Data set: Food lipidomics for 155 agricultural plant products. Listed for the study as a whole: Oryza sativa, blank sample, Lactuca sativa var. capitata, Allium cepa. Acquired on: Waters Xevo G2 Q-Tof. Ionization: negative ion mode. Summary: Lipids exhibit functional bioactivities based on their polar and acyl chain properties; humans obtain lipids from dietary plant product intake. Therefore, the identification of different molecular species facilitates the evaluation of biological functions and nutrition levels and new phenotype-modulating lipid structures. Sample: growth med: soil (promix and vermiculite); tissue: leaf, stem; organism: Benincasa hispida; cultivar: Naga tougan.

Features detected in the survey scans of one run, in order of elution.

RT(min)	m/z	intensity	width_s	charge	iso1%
9.34	226.8945	2.4e2	1	-	-
9.35	130.0420	2.4e2	2	-	-
9.35	695.4715	5.3e2	8	-	-
9.36	485.2813	2.6e2	3	-	-
9.36	952.5242	2.8e2	3	-	-
9.37	195.8099	7.5e2	4	-	-
9.37	789.7767	5.8e2	3	-	-
9.37	938.5430	3.1e2	4	-	-
9.37	137.0343	3.5e2	2	-	-
9.37	672.4638	2.5e2	2	-	-
9.37	673.4766	2.4e2	3	-	-
9.37	732.4421	2.2e2	4	-	-
9.38	159.9786	3.8e2	2	-	-
9.38	123.0568	2.8e2	2	-	-
9.38	261.8943	2.5e2	2	-	-
9.38	619.6450	6.9e2	4	-	-
9.38	300.2114	2.9e2	2	-	-
9.39	101.9351	2.5e2	5	-	-
9.39	320.7167	3.8e2	4	-	-
9.40	146.9658	4.1e2	9	-	-
9.40	974.8156	5.3e2	3	1	61
9.40	620.6472	3.7e2	4	-	-
9.41	195.8123	7.8e2	6	-	-
9.41	754.4355	3.1e2	2	-	-
9.41	322.7164	2.9e2	5	-	-
9.41	121.0422	2.6e2	2	-	-
9.41	142.8827	3.8e2	8	-	-
9.41	732.4570	2.4e2	1	-	-
9.42	951.5124	2.2e2	3	-	-
9.42	938.5301	3.5e2	2	-	-
9.42	107.0281	2.5e2	3	-	-
9.42	695.4652	4.7e2	6	-	-
9.43	199.8047	5.2e2	3	-	-
9.43	162.8393	2.6e2	3	-	-
9.44	672.4823	3.9e2	2	-	-
9.44	320.7207	3.7e2	3	-	-
9.44	116.9299	2.2e2	2	-	-
9.44	255.8247	2.1e2	1	-	-
9.45	693.4412	6.5e2	2	-	-
9.45	169.8739	3.8e2	2	-	-
9.45	732.4546	2.1e2	5	-	-
9.46	106.0423	2.7e2	2	-	-
9.47	148.0503	2.8e2	1	-	-
9.47	187.9418	2.7e2	5	-	-
9.47	937.5385	5.0e2	2	-	-
9.47	696.4617	2.7e2	3	-	-
9.47	124.0539	2.6e2	3	-	-
9.47	697.4894	2.1e2	2	-	-
9.48	300.2037	3.2e2	2	-	-
9.49	697.4749	2.8e2	3	-	-
9.49	190.8890	2.2e2	1	-	-
9.49	134.0358	3.1e2	1	-	-
9.49	160.8900	3.1e2	2	-	-
9.49	324.7158	2.7e2	1	-	-
9.50	144.8830	3.9e2	1	-	-
9.50	137.0081	3.9e2	2	-	-
9.50	694.4591	3.7e2	6	-	-
9.50	137.0309	3.1e2	2	-	-
9.50	671.4648	7.6e2	7	-	-
9.50	142.8800	3.9e2	2	-	-
9.50	952.4940	3.0e2	3	-	-
9.52	259.8150	1.9e2	1	-	-
9.52	671.4721	6.8e2	4	-	-
9.52	670.4475	4.8e2	2	-	-
9.52	672.4615	2.9e2	4	-	-
9.53	951.5172	3.5e2	2	-	-
9.53	319.2318	2.6e2	2	-	-
9.53	159.9767	2.0e2	3	-	-
9.54	695.4729	5.7e2	3	-	-
9.54	732.4435	3.1e2	1	-	-
9.54	939.5399	4.6e2	2	-	-
9.54	756.4502	4.1e2	1	-	-
9.54	694.4474	2.3e2	2	-	-
9.55	299.2034	4.7e2	2	-	-
9.55	219.8431	3.7e2	2	-	-
9.55	144.8745	2.5e2	2	-	-
9.56	109.0385	6.9e2	1	-	-
9.57	693.4440	4.2e2	2	-	-
9.57	938.5251	3.6e2	3	-	-
9.57	127.0516	1.9e2	3	-	-
9.58	754.4327	3.0e2	3	-	-
9.58	107.0254	2.6e2	3	-	-
9.58	182.8356	2.0e2	2	-	-
9.59	142.8820	4.8e2	4	-	-
9.59	180.8574	2.2e2	2	-	-
9.59	693.4517	5.4e2	3	-	-
9.59	199.8057	3.9e2	7	-	-
9.59	121.0406	2.0e2	3	-	-
9.59	219.8475	3.8e2	5	-	-
9.60	195.8113	7.1e2	5	-	-
9.60	938.5430	3.6e2	2	-	-
9.60	144.8840	3.0e2	2	-	-
9.60	952.5028	2.0e2	2	-	-
9.61	146.9660	4.4e2	2	-	-
9.61	697.4796	3.0e2	3	-	-
9.61	187.9420	2.7e2	6	-	-
9.61	673.4892	2.3e2	3	-	-
9.62	160.8891	1.9e2	2	-	-
9.62	322.7220	2.2e2	2	-	-
9.62	695.4637	4.8e2	2	-	-
9.63	106.0410	2.4e2	3	-	-
9.63	101.9346	2.0e2	3	-	-
9.64	670.4620	4.1e2	6	-	-
9.64	134.0375	4.0e2	2	-	-
9.64	255.8211	2.8e2	2	-	-
9.64	320.7253	3.1e2	2	-	-
9.64	123.0569	6.2e2	2	-	-
9.64	938.5428	3.3e2	1	-	-
9.65	672.4603	3.4e2	2	1	36
9.65	219.8428	2.7e2	2	-	-
9.65	142.8872	2.4e2	2	-	-
9.66	694.4630	3.8e2	1	-	-
9.67	672.4779	4.5e2	4	-	-
9.67	139.0083	2.0e2	1	-	-
9.67	671.4683	5.5e2	4	-	-
9.67	754.4262	2.4e2	2	-	-
9.68	138.0180	2.2e2	2	-	-
9.68	124.0524	2.0e2	4	-	-
9.68	691.4398	3.7e2	3	-	-
9.68	219.8473	2.9e2	2	-	-
9.70	221.8458	4.0e2	4	-	-
9.70	257.8180	2.5e2	3	-	-
9.70	938.5396	3.9e2	2	-	-
9.70	199.8077	2.8e2	4	-	-
9.70	107.0232	2.9e2	2	-	-
9.71	299.2005	5.9e2	3	-	-
9.71	144.8810	5.1e2	5	-	-
9.71	322.7178	2.5e2	4	-	-
9.72	199.8038	3.1e2	2	-	-
9.72	101.9338	2.3e2	4	-	-
9.72	137.0353	2.3e2	4	-	-
9.72	1004.8535	4.6e2	3	-	-
9.73	691.4311	3.8e2	2	-	-
9.73	243.8999	3.6e2	1	-	-
9.73	673.4728	2.4e2	2	-	-
9.75	123.0519	3.7e2	2	-	-
9.75	756.4434	2.8e2	2	-	-
9.75	255.8225	2.4e2	6	-	-
9.75	696.4679	3.1e2	4	-	-
9.76	159.9787	3.9e2	2	-	-
9.76	142.8827	4.3e2	3	-	-
9.76	187.9418	2.4e2	4	-	-
9.77	670.4499	3.2e2	2	-	-
9.77	197.8061	5.5e2	2	-	-
9.77	695.4634	4.7e2	11	-	-
9.77	107.0259	2.6e2	2	-	-
9.78	954.5177	3.5e2	2	-	-
9.78	322.7142	3.3e2	4	-	-
9.78	136.0526	2.7e2	4	-	-
9.79	694.4533	2.8e2	3	-	-
9.79	122.0371	2.6e2	2	-	-
9.79	129.0207	2.0e2	2	-	-
9.79	951.5160	3.2e2	2	-	-
9.80	219.8467	6.6e2	2	-	-
9.80	756.4339	4.1e2	2	-	-
9.80	691.4416	2.9e2	4	-	-
9.80	221.8431	2.4e2	3	-	-
9.80	134.8950	2.1e2	3	-	-
9.80	199.8067	3.2e2	2	-	-
9.80	672.4684	2.7e2	3	-	-
9.80	754.4232	2.1e2	2	-	-
9.80	231.9280	2.1e2	4	-	-
9.81	137.0311	3.3e2	3	-	-
9.81	121.0386	2.6e2	2	-	-
9.82	197.8104	7.4e2	4	-	-
9.82	146.9666	3.4e2	6	-	-
9.82	106.0424	2.1e2	2	-	-
9.82	124.0504	1.9e2	1	-	-
9.83	255.8145	2.0e2	1	-	-
9.83	142.8865	3.8e2	1	-	-
9.84	199.8077	4.0e2	2	-	-
9.84	162.8954	2.0e2	3	-	-
9.85	670.4466	5.4e2	2	-	-
9.85	134.0366	3.3e2	4	-	-
9.85	754.4456	2.2e2	2	-	-
9.85	696.4730	2.0e2	3	-	-
9.85	144.8823	3.6e2	4	-	-
9.85	672.4730	3.0e2	2	-	-
9.86	939.5348	2.3e2	5	-	-
9.86	182.8388	3.0e2	1	-	-
9.87	146.9662	2.9e2	4	-	-
9.87	136.0507	2.8e2	2	-	-
9.87	756.4448	2.5e2	2	-	-
9.87	257.8213	2.3e2	4	-	-
9.88	756.4448	2.5e2	2	-	-
9.89	197.8090	7.3e2	3	-	-
9.89	694.4536	3.7e2	3	-	-
9.89	101.9345	2.7e2	4	-	-
9.89	127.0515	2.3e2	3	-	-
9.90	146.9637	2.4e2	2	-	-
9.90	732.4417	4.6e2	3	-	-
9.91	937.5297	4.4e2	3	-	-
9.92	671.4654	6.2e2	4	-	-
9.92	691.4364	4.0e2	4	-	-
9.93	187.9441	3.9e2	2	-	-
9.93	221.8439	3.1e2	3	-	-
9.94	937.5268	6.6e2	1	-	-
9.94	143.0340	2.9e2	1	-	-
9.94	123.0547	2.0e2	2	-	-
9.95	201.9474	3.8e2	2	-	-
